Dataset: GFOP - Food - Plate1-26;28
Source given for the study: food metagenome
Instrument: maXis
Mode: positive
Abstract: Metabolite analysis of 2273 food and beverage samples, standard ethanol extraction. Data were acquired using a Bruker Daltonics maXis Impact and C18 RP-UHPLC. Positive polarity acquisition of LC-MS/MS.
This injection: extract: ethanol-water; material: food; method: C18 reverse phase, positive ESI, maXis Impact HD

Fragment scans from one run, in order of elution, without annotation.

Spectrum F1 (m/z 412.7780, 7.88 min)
#m/z (Th)	I
359.2482	163
355.2160	148
339.2224	103
338.2068	156
337.2048	1000
320.1988	100
319.1970	179
184.0751	67
181.0255	84
163.0168	245
155.0124	62
86.0972	103

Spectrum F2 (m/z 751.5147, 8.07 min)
#m/z (Th)	I
751.5176	1000
749.4462	35
748.4893	26
607.5650	52
606.5464	28
578.5308	69
577.5186	131
576.5060	159
575.5049	27
313.2766	49
247.2165	29
184.0739	47
148.9973	44
133.0893	27

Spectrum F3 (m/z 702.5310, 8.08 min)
#m/z (Th)	I
702.5228	76
605.5392	77
604.5378	92
603.5340	200
601.5233	212
579.5206	83
578.5225	344
577.5192	1000
576.5026	184
575.5040	582
503.3051	273
339.2876	72
313.2751	133
265.2540	78
263.2309	93
239.2370	102
184.0739	63
183.0433	94
177.1106	128
133.0863	266
109.1036	120
89.0586	206

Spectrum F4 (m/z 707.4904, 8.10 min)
#m/z (Th)	I
707.4928	1000
705.5045	54
579.5311	40
578.5266	160
577.5253	28
239.2381	34
184.0747	70

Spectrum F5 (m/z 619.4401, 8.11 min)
#m/z (Th)	I
619.4405	1000
559.0169	30
558.0169	268
541.0090	66
540.0059	823
494.0113	27
477.9919	318
475.9943	174
457.9839	35
455.9856	142
415.9729	94
413.9752	94
393.9711	149
373.9634	30
353.9557	30
351.9612	55
331.9539	68
289.9407	33
287.9467	26

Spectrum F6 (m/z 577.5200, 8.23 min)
#m/z (Th)	I
577.5209	109
575.5109	60
575.4121	1000
575.3448	53
506.3760	49
397.3477	37
337.2012	41

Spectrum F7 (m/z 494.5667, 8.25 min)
#m/z (Th)	I
494.5663	1000
363.1650	46
337.2075	54
307.1121	40
184.0734	145

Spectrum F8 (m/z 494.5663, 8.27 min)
#m/z (Th)	I
494.5659	1000
491.2943	59
441.2205	51
363.1710	150
307.1066	118
251.0469	55
184.0745	112

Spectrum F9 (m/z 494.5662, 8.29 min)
#m/z (Th)	I
494.5655	1000
465.8793	40
441.2105	43
364.1694	42
363.1717	114
337.2030	71
307.1054	68
251.0427	56
242.2820	42
184.0731	153

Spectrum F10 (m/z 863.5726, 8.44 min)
#m/z (Th)	I
808.5751	49
605.5438	183
604.5381	416
603.5345	1000
602.5262	82
601.5223	135
341.3034	49
283.0199	39
267.2657	45
123.1161	33
109.0997	40
95.0854	38

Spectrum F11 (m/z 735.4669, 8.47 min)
#m/z (Th)	I
735.4655	861
733.4373	71
717.4565	106
599.4958	42
548.3654	43
547.3630	82
437.2104	50
306.2796	429
185.0784	58
184.0735	1000

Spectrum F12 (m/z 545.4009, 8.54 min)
#m/z (Th)	I
545.4012	1000
545.3372	31
545.2991	29

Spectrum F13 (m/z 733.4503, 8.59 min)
#m/z (Th)	I
733.4504	1000
731.4626	42
731.4255	39
604.5339	60
546.3397	57
545.3411	96
437.2101	90
319.2289	58
211.0931	38
184.0724	728

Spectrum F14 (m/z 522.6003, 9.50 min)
#m/z (Th)	I
522.5983	1000
520.5815	87
381.3311	32
184.0674	51

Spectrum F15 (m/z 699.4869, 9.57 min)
#m/z (Th)	I
699.4783	547
604.5389	65
603.5303	154
601.5229	84
600.5061	96
599.5029	169
578.5209	170
577.5182	1000
576.5082	364
575.5048	966
573.4879	100
551.4998	49
337.2747	82
313.2715	154
265.2485	57
263.2363	92
239.2368	160
183.0428	128
155.0109	65
148.9978	224
109.1008	78
95.0867	51

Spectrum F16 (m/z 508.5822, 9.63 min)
#m/z (Th)	I
508.5817	1000
506.5661	74

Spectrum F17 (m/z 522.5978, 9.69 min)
#m/z (Th)	I
522.5972	1000
520.5861	118
184.0734	46

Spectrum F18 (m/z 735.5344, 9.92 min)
#m/z (Th)	I
591.5365	40
565.5129	60
551.4987	157
433.2311	52
313.2748	73
306.2776	58
304.2647	50
185.0775	80
184.0735	1000
157.1172	31
117.0918	47
108.0852	47

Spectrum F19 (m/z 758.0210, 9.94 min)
#m/z (Th)	I
758.0208	102
577.5203	31
575.5030	32
185.0763	45
184.0732	1000

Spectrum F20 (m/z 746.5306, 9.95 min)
#m/z (Th)	I
621.4164	90
607.5533	122
606.5563	501
605.5504	1000
604.5396	140
603.5328	362
602.5200	161
601.5211	95
578.5242	92
577.5154	250
575.4993	151
447.2938	121
339.2903	195
313.2718	151
310.3101	191
309.2987	222
308.2949	914
306.2796	159
265.2560	93
184.0727	339
148.9976	199
117.0896	84

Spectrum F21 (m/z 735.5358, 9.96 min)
#m/z (Th)	I
597.4911	36
591.4985	33
565.5178	75
552.5077	54
551.5011	151
457.2356	40
433.2294	74
337.2732	40
313.2746	53
306.2791	52
233.1733	37
185.0769	50
184.0736	1000
184.0424	47
157.1237	48
117.0895	68
115.0758	49
108.0835	41
99.0801	38

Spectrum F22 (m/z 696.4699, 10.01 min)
#m/z (Th)	I
675.4521	119
603.5373	117
601.5150	140
600.5104	234
599.5006	455
598.5021	70
597.4865	245
577.5135	219
575.5051	1000
574.4818	81
573.4862	353
552.5061	134
551.5030	260
443.2544	110
319.2608	69
283.2816	125
282.2797	105
263.2359	163
245.2216	89
155.0096	88
148.9967	380
123.1175	94

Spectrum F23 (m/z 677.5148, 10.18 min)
#m/z (Th)	I
578.5262	223
577.5172	539
576.5010	161
553.5120	44
552.5098	353
551.5059	1000
313.2713	183
282.2782	46
265.2515	59
240.2383	43
239.2371	213
221.2301	44
183.0416	52
183.0195	43
83.0837	45
81.0698	58

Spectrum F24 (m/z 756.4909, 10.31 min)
#m/z (Th)	I
756.4924	346
575.5037	41
195.0020	34
185.0762	37
184.0731	1000

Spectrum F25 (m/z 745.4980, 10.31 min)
#m/z (Th)	I
623.5018	58
606.5529	165
605.5499	397
604.5410	64
603.5352	160
602.5198	72
601.5230	129
578.5267	47
577.5213	107
575.5010	115
339.2905	100
337.2702	95
313.2740	135
310.3098	120
309.2954	96
308.2960	632
307.2831	170
306.2778	513
200.1217	43
195.0027	69
184.0726	1000
148.9978	93

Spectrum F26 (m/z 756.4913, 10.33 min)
#m/z (Th)	I
756.4922	231
575.5061	32
185.0742	36
184.0731	1000

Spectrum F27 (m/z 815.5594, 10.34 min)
#m/z (Th)	I
815.5599	607
813.6140	37
812.6107	77
185.0755	80
184.0728	1000

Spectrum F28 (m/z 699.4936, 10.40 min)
#m/z (Th)	I
699.4974	131
604.5374	52
603.5353	179
601.5156	64
599.5048	114
578.5273	220
577.5189	1000
576.5071	225
575.5051	725
573.4911	54
551.5064	96
339.2904	55
313.2752	145
265.2523	65
263.2336	71
239.2379	132
183.0410	113
155.0088	48
148.9966	218
135.1168	62
109.1001	65
95.0861	54

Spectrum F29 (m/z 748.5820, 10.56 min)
#m/z (Th)	I
748.5844	102
745.4717	57
626.5150	76
625.5168	158
623.5046	99
606.5560	85
605.5480	228
604.5410	86
603.5350	161
578.5208	74
577.5164	213
576.5103	85
575.5041	100
337.2757	71
313.2742	163
310.3087	55
308.2946	58
307.2836	50
185.0754	78
184.0728	1000
183.0423	52
148.9966	223

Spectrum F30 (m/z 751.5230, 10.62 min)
#m/z (Th)	I
751.5237	382
749.5920	70
749.5153	123
748.5924	85
748.4956	91
627.5163	64
626.5180	114
625.5165	279
623.4980	83
604.5480	78
603.5330	132
601.5290	56
578.5217	156
577.5204	270
469.2664	51
339.2937	50
314.2772	52
313.2746	138
185.0761	60
184.0731	1000
167.0044	82
148.9977	559
